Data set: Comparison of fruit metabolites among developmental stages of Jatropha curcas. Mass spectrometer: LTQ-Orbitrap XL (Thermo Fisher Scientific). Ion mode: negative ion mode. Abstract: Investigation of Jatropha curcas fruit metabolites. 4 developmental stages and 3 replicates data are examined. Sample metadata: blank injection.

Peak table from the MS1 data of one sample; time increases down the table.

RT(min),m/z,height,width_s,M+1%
50.12,198.026,2.8e4,28,-
50.15,1068.702,4.1e4,27,-
50.15,439.263,3.8e4,34,-
50.15,651.361,2.5e4,18,-
50.18,1467.132,3.6e4,20,-
50.18,756.564,2.6e4,14,-
50.21,781.568,4.1e4,25,-
50.21,366.112,3.9e4,44,-
50.24,671.231,4.4e4,55,-
50.24,411.097,3.5e4,30,-
50.27,577.027,5.8e4,28,-
50.27,577.010,5.6e4,18,-
50.27,222.963,4.1e4,16,-
50.27,576.998,3.5e4,20,-
50.30,323.126,3.7e4,11,-
50.30,198.021,3.3e4,45,-
50.30,1199.686,3.2e4,16,-
50.30,822.563,3.0e4,16,-
50.33,834.360,4.6e4,78,-
50.33,577.111,4.6e4,14,-
50.33,576.958,4.6e4,11,-
50.33,755.557,3.2e4,12,-
50.35,964.504,5.2e4,78,-
50.35,444.921,5.0e4,124,-
50.35,515.298,4.7e4,20,-
50.35,470.259,4.1e4,16,-
50.35,395.110,4.1e4,21,-
50.35,339.199,3.6e4,38,-
50.38,1198.682,5.3e4,20,-
50.38,1053.287,5.1e4,23,-
50.38,706.544,4.6e4,30,-
50.38,124.980,3.9e4,29,-
50.38,614.229,3.8e4,12,-
50.38,443.928,3.2e4,16,-
50.38,742.365,3.2e4,27,-
50.41,792.085,2.8e4,32,-
50.44,1142.674,3.4e4,21,-
50.44,1419.129,3.1e4,11,-
50.44,661.397,2.4e4,12,-
50.47,577.178,4.3e4,21,-
50.47,1394.115,4.3e4,20,-
50.47,1424.141,4.2e4,21,-
50.47,896.582,3.7e4,11,-
50.50,777.552,4.7e4,20,-
50.50,577.492,3.7e4,11,-
50.50,1108.661,3.7e4,14,-
50.50,928.288,3.3e4,14,-
50.50,1329.113,2.9e4,12,-
50.56,1362.771,4.3e4,7,-
50.59,697.293,5.5e4,253,-
50.59,1402.134,4.0e4,21,126
50.59,925.510,2.7e4,27,-
50.62,990.833,5.2e4,55,-
50.62,1328.115,3.0e4,13,-
50.65,577.276,5.4e4,36,-
50.65,751.539,5.0e4,29,-
50.65,903.562,3.8e4,14,-
50.65,523.329,3.5e4,21,-
50.68,1099.676,3.9e4,25,-
50.71,1034.843,3.7e4,14,-
50.74,577.258,5.9e4,27,-
50.77,577.150,3.4e4,14,-
50.77,807.628,3.3e4,13,-
50.80,407.264,5.4e4,230,-
50.80,321.173,4.2e4,22,-
50.80,836.356,3.6e4,9,-
50.80,220.966,2.9e4,25,-
50.80,179.056,2.6e4,20,-
50.80,718.587,2.4e4,14,-
50.83,1323.650,4.5e4,30,-
50.83,515.298,4.3e4,61,-
50.83,868.295,3.2e4,20,-
50.83,854.583,2.6e4,25,-
50.86,198.020,2.9e4,22,-
50.89,384.078,4.2e4,30,-
50.92,551.253,5.4e4,30,-
50.92,366.112,4.7e4,30,-
50.92,1012.575,4.5e4,27,-
50.92,679.337,2.9e4,30,-
50.92,1419.129,2.8e4,30,-
50.92,188.679,2.5e4,32,-
50.95,706.560,3.6e4,23,-
50.95,1199.684,3.5e4,13,-
51.01,188.714,5.4e4,461,-
51.01,699.289,4.1e4,18,-
51.07,577.306,4.9e4,22,-
51.07,725.560,4.5e4,18,-
51.07,853.578,4.3e4,45,-
51.07,742.366,3.6e4,16,-
51.10,1403.132,3.5e4,16,-
51.10,629.229,3.5e4,54,-
51.10,1418.126,3.5e4,18,-
51.13,690.216,3.4e4,14,-
51.16,964.503,4.4e4,34,-
51.16,116.928,3.8e4,38,-
51.16,198.022,3.7e4,49,-
51.16,680.329,2.2e4,11,-
51.19,1322.127,5.2e4,260,-
51.19,671.230,4.0e4,45,-
51.19,470.259,3.7e4,40,-
51.22,830.545,4.0e4,36,-
51.22,733.500,3.1e4,13,-
51.22,1432.185,2.9e4,20,-
51.25,1396.144,4.5e4,31,-
51.25,1053.281,3.3e4,11,-
51.25,528.164,3.0e4,14,-
51.28,1323.126,4.8e4,43,-
51.28,1362.772,3.4e4,14,-
51.28,706.542,2.6e4,14,-
51.31,577.396,5.3e4,16,-
51.31,323.126,4.9e4,112,-
51.31,1183.525,4.2e4,14,-
51.31,756.528,4.0e4,13,-
51.31,802.532,3.8e4,16,-
51.31,411.097,3.4e4,41,-
51.31,726.551,2.7e4,18,-
51.34,699.537,5.1e4,18,-
51.34,1383.108,4.5e4,14,-
51.37,188.719,4.8e4,320,-
51.37,752.415,4.4e4,27,-
51.37,698.482,3.9e4,47,-
51.37,124.980,3.9e4,7,-
51.37,1111.858,3.0e4,11,-
51.37,130.992,2.4e4,13,-
51.40,577.195,4.7e4,24,-
51.40,1328.116,3.6e4,7,-
51.40,366.112,3.5e4,36,-
51.40,421.117,3.0e4,36,-
51.40,1467.129,3.0e4,25,-
51.43,505.373,3.7e4,101,-
51.43,577.351,3.2e4,25,-
51.43,551.253,3.2e4,49,-
51.43,659.545,3.1e4,58,-
51.43,1384.110,2.6e4,22,-
51.46,293.178,3.9e4,38,-
51.46,1120.761,3.9e4,38,-
51.49,728.271,5.2e4,31,-
51.52,577.086,3.8e4,22,-
51.52,887.550,3.7e4,16,-
51.55,627.232,5.6e4,206,-
51.55,577.175,5.3e4,27,-
51.55,577.259,5.1e4,16,-
51.58,384.078,3.7e4,25,-
51.58,577.112,3.0e4,24,-
51.61,807.628,4.6e4,24,-
51.61,629.230,3.3e4,15,-
51.61,904.563,3.3e4,15,-
51.64,717.583,6.1e4,33,53
51.64,706.560,5.5e4,27,-
51.64,577.130,3.8e4,27,-
51.67,642.555,3.4e4,25,-
51.70,517.259,4.6e4,24,-
51.70,1009.692,4.1e4,56,-
51.70,1361.770,3.5e4,54,-
51.70,444.921,3.3e4,45,-
51.73,886.553,5.9e4,87,-
51.73,797.569,4.6e4,47,-
51.73,830.545,4.5e4,15,-
51.73,1001.865,4.4e4,18,-
51.73,643.559,4.0e4,11,-
51.73,230.986,3.1e4,18,-
51.76,523.329,4.6e4,36,-
51.79,868.294,3.8e4,18,-
51.79,1200.686,3.4e4,22,-
51.79,867.540,3.0e4,13,-
51.82,1126.668,3.4e4,25,-
51.82,165.954,2.8e4,13,-
51.85,577.250,5.3e4,18,-
51.85,1329.113,4.7e4,13,-
51.85,1432.185,4.1e4,7,-
51.85,124.980,3.7e4,18,-
51.85,691.578,3.4e4,13,-
51.85,817.657,3.4e4,25,-
51.85,497.341,3.1e4,18,-
51.85,448.026,2.2e4,13,-
51.88,577.231,5.9e4,18,-
51.88,1034.843,5.7e4,60,-
51.88,1196.437,5.2e4,144,-
51.88,715.570,5.0e4,18,-
51.88,1395.147,4.5e4,147,-
51.88,756.527,4.5e4,24,-
51.88,351.101,2.5e4,16,-
51.92,699.290,5.5e4,42,-
51.92,1070.658,4.0e4,24,-
51.92,700.208,3.6e4,24,-
51.92,188.739,2.7e4,60,-
51.95,1383.105,4.5e4,16,-
51.95,1053.287,4.2e4,33,-
51.95,321.173,4.1e4,56,-
51.95,1332.161,2.8e4,16,-
51.95,462.909,2.7e4,13,-
51.98,577.287,5.6e4,13,-
51.98,577.269,4.8e4,42,-
51.98,875.546,2.9e4,11,-
51.98,893.316,2.7e4,11,-
52.01,904.565,4.3e4,33,-
52.01,834.360,4.1e4,33,-
52.01,808.631,3.9e4,16,-
52.04,188.718,5.2e4,321,-
52.04,577.145,4.8e4,40,-
